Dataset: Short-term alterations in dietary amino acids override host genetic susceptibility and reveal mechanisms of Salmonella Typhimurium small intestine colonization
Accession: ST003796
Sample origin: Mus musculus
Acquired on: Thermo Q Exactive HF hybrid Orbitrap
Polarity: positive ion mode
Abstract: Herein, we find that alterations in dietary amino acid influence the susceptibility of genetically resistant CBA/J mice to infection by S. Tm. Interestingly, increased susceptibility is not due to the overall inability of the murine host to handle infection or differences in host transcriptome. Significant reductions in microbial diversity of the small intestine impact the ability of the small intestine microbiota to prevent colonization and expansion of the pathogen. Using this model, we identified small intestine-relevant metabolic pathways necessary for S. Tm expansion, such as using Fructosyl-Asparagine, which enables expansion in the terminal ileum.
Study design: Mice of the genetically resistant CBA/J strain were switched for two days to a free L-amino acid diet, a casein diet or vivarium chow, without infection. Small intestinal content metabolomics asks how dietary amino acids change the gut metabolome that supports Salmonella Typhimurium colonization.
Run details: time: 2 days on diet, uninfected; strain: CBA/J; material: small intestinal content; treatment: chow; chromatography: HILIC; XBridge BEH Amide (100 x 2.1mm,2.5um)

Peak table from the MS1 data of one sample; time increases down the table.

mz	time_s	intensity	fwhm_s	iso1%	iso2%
197.1537	78	4.2e5	6	-	-
125.0961	78	4.1e5	6	-	-
590.4261	78	4.1e5	4	-	-
93.0702	78	3.9e5	6	-	-
159.1381	78	3.8e5	4	-	-
139.1118	78	3.6e5	10	-	-
360.3107	78	3.1e6	5	-	-
332.2794	78	2.9e6	4	20	-
392.2277	78	2.8e6	5	18	-
454.2646	78	1.2e6	5	20	-
348.2016	78	1.2e6	6	18	-
198.1854	78	1.1e6	4	13	-
123.1168	78	1.0e6	5	-	-
155.1067	78	9.3e5	6	-	-
390.2121	78	7.8e5	7	-	-
155.1180	78	7.0e5	3	-	-
313.2372	78	6.4e5	5	-	-
319.1944	78	6.0e5	6	-	-
293.2110	78	6.0e5	12	-	-
540.3016	78	5.9e5	6	30	-
528.3016	78	4.7e5	6	-	-
167.1068	78	4.3e5	7	-	-
536.3065	78	4.2e5	8	-	-
119.0855	78	4.0e5	6	-	-
183.1381	78	3.8e5	6	-	-
496.2752	78	3.5e5	9	-	-
109.1011	79	1.9e6	5	-	-
137.0962	79	7.7e5	8	-	-
438.2697	79	5.8e5	8	24	-
243.2108	79	5.6e5	4	-	-
432.2592	79	5.3e5	7	-	-
107.0855	79	4.7e5	6	-	-
524.3067	79	4.7e5	6	-	-
165.1275	79	4.7e5	5	-	-
634.4527	79	4.7e5	3	-	-
332.1703	79	4.6e5	8	-	-
406.2070	79	4.4e5	8	-	-
157.0860	79	4.1e5	8	-	-
123.0804	79	2.1e6	12	-	-
95.0858	79	1.5e6	6	-	-
489.2790	79	1.3e6	5	-	-
228.1959	79	9.8e5	6	-	-
450.2697	79	9.5e5	7	32	-
408.2591	79	5.1e5	6	-	-
179.1431	79	5.0e5	5	-	-
181.1224	79	4.7e5	11	-	-
109.0647	79	4.6e5	11	-	-
127.0754	79	4.0e5	8	-	-
295.1904	79	3.6e5	7	-	-
332.2067	79	4.8e5	9	-	-
340.0850	79	4.0e5	3	-	-
165.0911	79	3.8e5	12	-	-
290.1961	79	3.8e5	6	-	-
274.1648	79	1.2e6	4	15	-
211.1330	79	7.1e5	7	-	-
394.2435	79	4.3e5	10	-	-
323.0584	79	4.2e5	4	-	-
364.2328	80	1.0e6	9	24	-
376.2329	80	9.8e5	8	-	-
320.2067	80	7.9e5	8	-	-
350.1809	80	4.8e5	7	-	-
478.3011	80	4.6e5	7	-	-
310.2223	80	3.8e5	4	-	-
628.1948	80	3.5e5	3	57	-
272.1492	80	5.5e5	5	-	-
599.2866	80	4.5e5	4	40	-
246.1701	80	4.4e5	6	-	-
293.1958	80	5.4e5	4	-	-
213.1122	80	4.6e5	6	-	-
394.2072	80	4.5e5	8	-	-
535.2704	80	1.3e6	5	46	-
349.2735	80	5.9e5	6	-	-
260.1493	81	9.6e5	5	-	-
368.0434	81	7.4e5	4	19	-
320.1703	81	5.0e5	9	-	-
607.3493	81	4.1e5	5	-	-
227.2006	81	4.6e5	5	-	-
346.1860	81	4.3e5	8	-	-
253.2162	81	5.6e5	4	-	-
647.5091	82	6.1e5	5	52	-
271.2267	82	5.0e5	5	-	-
326.3780	82	1.6e6	4	21	-
563.2653	82	1.4e6	6	40	9
125.0597	82	4.1e5	11	-	-
391.2841	82	3.6e5	5	-	-
584.2631	82	3.5e5	7	-	-
171.1493	83	2.1e6	4	-	-
597.3549	83	8.9e5	4	-	-
352.1965	83	8.3e5	6	16	-
585.2708	83	6.7e5	5	40	-
255.1227	83	6.2e5	5	-	-
89.0601	83	6.1e5	4	-	-
366.2122	83	4.2e5	7	-	-
294.1911	83	3.9e5	4	-	-
278.1598	83	2.3e6	4	14	-
151.0966	83	2.0e6	4	7	-
252.2169	83	9.1e5	4	-	-
204.1232	83	4.6e5	4	-	-
249.1697	83	4.3e5	4	-	-
115.0753	84	1.0e6	10	-	-
138.0550	84	1.0e6	3	-	-
410.2383	84	7.4e5	12	19	-
292.1754	84	7.1e5	6	-	-
145.1224	84	5.3e5	4	-	-
215.1279	84	4.3e5	11	-	-
336.2015	84	2.4e6	5	14	-
332.3311	84	1.0e6	4	23	-
331.2478	84	8.7e5	4	-	-
133.0860	84	7.7e5	4	-	-
180.1020	84	7.6e5	5	-	-
324.2016	84	6.3e5	6	-	-
460.2442	84	6.0e5	5	29	-
340.3573	84	4.3e5	3	-	-
352.2329	84	3.7e5	6	-	-
304.2998	84	1.7e6	3	22	-
355.2453	84	1.1e6	4	-	-
617.3310	84	5.2e5	3	31	-
243.1228	84	3.6e5	7	-	-
169.0860	84	1.7e6	7	11	-
348.2743	84	8.3e5	4	-	-
199.1694	84	5.6e5	8	-	-
245.1384	84	4.6e5	4	-	-
212.1646	84	3.9e5	4	-	-
230.1752	85	4.0e5	4	-	-
347.2428	85	1.1e6	4	19	-
227.1278	85	9.6e5	4	16	-
262.1649	85	9.6e5	9	13	-
309.2271	85	9.0e5	4	25	74
338.3416	85	7.8e5	5	29	-
378.3213	85	4.7e5	4	24	-
326.2537	85	4.1e5	4	-	-
183.1017	85	1.1e6	5	13	-
364.2692	85	8.0e5	4	18	-
350.2900	85	5.6e5	4	-	-
412.2442	85	4.8e5	5	18	-
329.1859	85	4.0e5	4	-	-
222.0762	86	4.4e5	4	-	-
235.1693	86	1.3e6	4	17	-
342.3730	86	3.8e5	4	30	-
545.3336	87	5.9e5	5	-	-
946.5283	87	9.9e5	4	57	-
361.3140	87	9.8e5	4	-	-
411.1915	87	8.6e5	4	28	-
655.2763	87	4.4e5	4	43	-
198.1490	87	3.5e5	4	-	-
273.1670	87	3.6e5	3	-	-
318.2792	88	7.2e5	4	24	-
354.3367	88	9.3e5	4	26	-
303.1704	88	5.8e5	4	-	-
362.3053	88	4.6e5	4	26	-
695.3075	88	4.8e5	5	-	-
563.2899	89	7.2e5	5	28	-
394.2260	89	6.3e5	4	23	-
436.0367	89	4.2e5	4	-	-
217.1800	89	3.6e5	5	-	-
214.2530	89	6.3e5	3	15	-
379.1686	89	4.3e5	6	-	-
230.2480	90	4.3e5	3	-	-
356.3522	90	2.4e6	4	23	-
320.2947	90	7.3e5	4	24	-
181.0261	90	5.8e5	3	-	-
475.1235	91	7.2e5	4	23	-
245.1385	91	4.3e5	4	-	-
237.1697	91	1.5e6	3	13	-
264.0537	91	8.3e5	3	11	-
193.1436	91	6.2e5	3	-	-
309.2059	91	1.3e6	5	-	-
370.3314	91	8.5e5	4	-	-
427.3247	92	1.2e6	4	-	-
299.1601	92	5.1e5	6	-	-
251.1642	92	3.7e5	5	-	-
362.2534	92	1.2e6	4	-	-
334.2740	92	5.3e5	4	-	-
581.2856	92	5.0e5	4	-	-
234.1336	92	4.5e5	4	-	-
489.1392	92	1.2e6	4	-	-
100.0758	92	1.0e6	1	-	-
458.3475	92	8.3e5	4	-	-
223.1541	92	5.1e5	5	-	-
442.3163	92	4.4e5	3	-	-
327.2163	92	4.3e5	4	-	-
373.2739	92	4.1e5	3	-	-
528.1924	92	3.9e5	4	-	-
354.1727	92	3.9e5	4	-	-
414.3214	92	3.9e5	3	-	-
459.1285	92	2.7e6	4	25	-
548.3253	92	2.0e6	4	29	-
534.3459	92	1.6e6	4	32	15
430.3163	92	1.5e6	4	23	-
562.3407	92	1.1e6	3	44	-
598.4325	92	9.9e5	4	-	-
372.3474	92	8.2e5	4	22	-
412.3058	92	6.7e5	4	-	-
209.1384	92	6.1e5	4	-	-
285.2060	92	5.9e5	4	-	-
87.0740	92	5.5e5	4	-	-
375.1926	92	4.2e5	3	-	-
605.3335	92	4.1e5	4	-	-
358.3677	93	2.1e6	3	25	-
86.8240	93	1.6e6	4	-	-
484.3633	93	1.4e6	3	28	-
478.2927	93	1.1e6	4	-	-
466.3164	93	1.1e6	4	27	-
171.1380	93	1.1e6	4	-	-
345.6645	93	1.0e6	4	-	-
348.9436	93	1.0e6	3	-	-
498.3787	93	1.0e6	3	28	-
111.0916	93	7.8e5	3	-	-
530.3145	93	4.6e5	3	-	-
85.0288	93	4.1e5	2	-	-
348.9508	93	3.8e5	4	-	-
358.2950	93	3.6e5	4	-	-
86.8232	93	3.0e6	4	-	-
594.4000	93	3.0e6	4	34	-
593.3335	93	2.3e6	5	36	-
575.3361	93	1.3e6	3	41	-
114.0913	93	8.5e5	3	-	-
480.2778	93	8.4e5	5	41	-
350.3062	93	8.4e5	4	-	-
482.3475	93	7.6e5	4	38	-
436.3784	93	7.5e5	4	-	-
442.3526	93	6.9e5	4	46	-
518.3242	93	6.7e5	3	-	-
568.3401	93	5.8e5	3	-	-
345.6574	93	4.9e5	3	-	-
393.2037	93	4.9e5	4	-	-
336.2532	93	4.6e5	4	-	-
144.9822	93	4.5e5	3	-	-
470.3478	93	4.5e5	3	-	-
549.3074	93	4.4e5	4	-	-
444.3318	93	4.0e5	3	-	-
585.3566	93	3.9e5	3	61	-
170.1176	93	3.8e5	3	-	-
428.2644	93	3.5e5	4	-	-
498.2884	93	3.3e6	4	30	-
522.3555	93	1.8e6	4	31	-
591.3177	93	1.6e6	4	42	-
428.3007	93	1.1e6	4	-	-
346.2923	93	1.0e6	3	-	-
494.3477	93	1.0e6	4	-	-
529.2942	93	9.9e5	4	32	-
516.3003	93	9.5e5	4	36	-
189.1486	93	8.3e5	4	-	-
587.3727	93	7.3e5	4	-	-
291.1954	93	7.1e5	4	-	-
348.3142	93	6.8e5	3	-	-
344.2799	93	6.4e5	4	-	-
410.2903	93	5.7e5	4	-	-
377.2089	93	5.6e5	3	-	-
375.3293	93	5.5e5	4	-	-
470.3841	93	4.7e5	4	-	-
444.2955	93	4.1e5	4	-	-
438.2850	93	4.1e5	3	-	-
454.2926	93	4.1e5	4	-	-
490.1425	93	3.9e5	3	-	-
383.3306	93	3.8e5	3	-	-
771.2130	93	3.8e5	3	-	-
334.2375	93	3.8e5	2	-	-
418.3316	93	3.7e5	4	-	-
379.2242	93	3.7e5	3	-	-
290.1135	93	3.7e5	4	-	-
599.4349	93	3.6e5	4	-	-
536.3252	94	8.1e5	4	42	35
116.0706	94	5.7e5	18	-	-
546.3096	94	5.4e5	7	-	-
689.3463	94	5.1e5	3	-	-
454.3528	94	3.8e5	3	-	-
544.3115	94	3.7e5	4	-	-
177.0547	94	3.7e5	4	-	-
513.2995	94	1.9e6	4	34	-
534.3095	94	1.6e6	4	32	-
648.3741	94	8.3e5	3	37	-
162.0762	94	4.2e5	17	-	-
100.0759	94	3.3e6	4	9	-
91.0546	94	4.4e5	6	-	-
573.3569	94	4.7e5	5	-	-
517.3119	94	4.5e5	2	-	-
483.2969	95	1.9e6	5	-	-
650.3902	95	4.0e5	5	-	-
997.5854	95	5.7e5	2	39	-
556.3304	95	5.3e5	4	-	-
575.3725	95	3.8e5	4	-	-
516.2807	95	3.8e5	5	49	-
398.1826	95	4.2e5	5	-	-
999.6009	96	9.8e5	4	-	-
402.2850	96	5.5e5	4	-	-
580.3514	96	1.6e6	5	31	-
397.1792	96	1.6e6	5	-	-
497.2762	96	1.1e6	5	22	-
234.1489	96	6.9e5	5	14	-
400.2693	96	4.5e5	5	-	-
1000.6041	96	5.7e5	5	-	-
118.0862	97	4.0e5	8	-	-
514.2835	97	2.3e6	5	33	-
466.2895	97	3.6e5	5	-	-
100.0759	97	2.2e6	2	-	-
559.3411	97	3.9e5	6	41	-
1013.5796	97	3.6e5	4	63	23
522.2862	98	6.4e5	10	30	-
503.3148	98	9.2e5	7	-	-
100.0759	99	2.0e6	6	-	-
536.2652	100	4.6e5	8	33	15
92.0372	102	6.0e5	3	-	-
97.0399	103	4.7e5	4	-	-
92.0372	103	6.7e5	2	-	-
74.0964	104	3.1e6	3	-	-
459.1286	105	5.7e5	6	27	-
130.1591	105	1.3e6	1	-	-
97.0399	106	9.0e5	3	-	-
594.4000	106	1.4e6	5	38	-
577.3735	106	2.3e6	5	33	8
74.0964	107	3.3e6	2	-	-
325.1505	107	6.3e5	4	18	-
97.0399	107	1.4e6	2	-	-
346.2923	107	5.3e5	4	-	-
144.9822	108	4.0e5	11	-	-
74.0964	108	3.3e6	2	-	-
598.4314	108	1.2e6	4	42	13
345.6644	108	4.9e5	4	-	-
348.9435	108	4.8e5	4	-	-
86.8232	109	1.5e6	4	-	-
86.8241	109	6.8e5	4	-	-
484.3633	109	5.0e5	5	-	-
534.3458	109	5.1e5	4	31	-
494.3475	109	3.6e5	5	-	-
234.1488	109	3.0e6	1	-	-
503.2864	109	4.6e5	4	28	-
97.0398	110	2.1e6	3	-	-
458.3475	110	4.4e5	4	33	-
444.3317	110	3.6e5	4	27	-
466.3163	110	1.1e6	4	-	-
442.3525	110	5.6e5	4	38	-
399.1749	110	5.0e5	4	26	-
345.1809	110	3.6e5	4	17	-
208.0605	111	1.1e6	4	-	-
100.0758	111	8.7e5	6	-	-
430.3163	111	1.7e6	4	29	6
396.1713	111	1.4e6	4	-	-
482.3476	111	1.4e6	5	32	-
457.3352	111	9.3e5	4	-	-
711.4215	111	4.2e5	4	54	-
162.0550	111	3.8e5	3	-	-
269.0899	111	2.0e6	5	-	-
643.2797	111	1.3e6	3	35	9
442.3163	111	4.1e5	4	34	-
303.1550	111	3.6e5	3	-	-
246.1018	111	3.4e6	4	-	-
492.2024	111	2.2e6	3	-	-
297.1445	111	7.5e5	4	18	-
228.0911	111	4.4e5	4	-	-
292.1658	112	1.4e6	6	13	-
291.1454	112	1.4e6	5	12	-
230.1009	112	7.7e5	4	-	-
548.3252	112	5.2e5	7	33	-
376.1865	112	6.2e5	5	26	-
155.1543	112	5.5e5	3	-	-
514.1845	112	4.4e5	4	-	-
428.3007	113	1.4e6	4	25	-
310.1648	113	3.7e5	4	16	-
168.0769	113	3.9e5	6	-	-
92.0372	114	7.4e5	36	-	-
388.2540	115	4.1e5	8	17	-
300.2017	115	7.2e5	8	15	-
212.1493	115	6.9e5	7	10	-
239.1490	115	1.1e6	8	-	-
256.1754	115	4.5e5	7	12	-
344.2279	116	5.8e5	7	-	-
438.2850	116	3.7e5	8	32	-
516.3391	117	5.1e5	10	-	-
614.4262	117	3.7e5	6	-	-
493.2633	117	1.1e6	6	24	4
362.1744	119	6.9e5	7	18	8
257.1132	120	3.6e5	9	-	-
151.0966	120	1.5e6	7	7	-
168.1232	120	4.9e5	7	-	-
248.1031	121	7.2e5	9	11	-
550.3410	121	3.0e6	14	30	5
400.2694	121	1.0e6	8	24	-
456.1689	121	5.9e5	8	24	-
575.3361	121	4.6e5	11	34	-
79.0216	122	1.7e6	4	2	5
624.2860	123	4.3e5	8	-	-
591.3177	123	9.6e5	13	-	-
529.2942	123	4.7e5	12	32	-
470.2320	123	4.2e5	6	-	-
121.0396	125	4.8e5	6	-	-
623.2824	125	1.2e6	8	-	-
297.1445	125	1.0e6	6	16	-
534.3096	125	9.4e5	12	29	7
139.0503	125	4.8e5	6	-	-
592.3212	125	3.6e5	12	-	-
498.2884	126	1.6e6	14	-	-
648.3741	126	4.4e5	11	-	-
252.0867	126	4.2e5	5	14	-
74.0964	127	3.3e6	7	-	-
342.2023	127	1.8e6	9	18	-
523.3591	127	6.1e5	13	-	-
536.3253	127	4.7e5	14	32	-
177.0547	127	3.8e5	5	-	-
192.0689	127	3.9e5	5	13	-
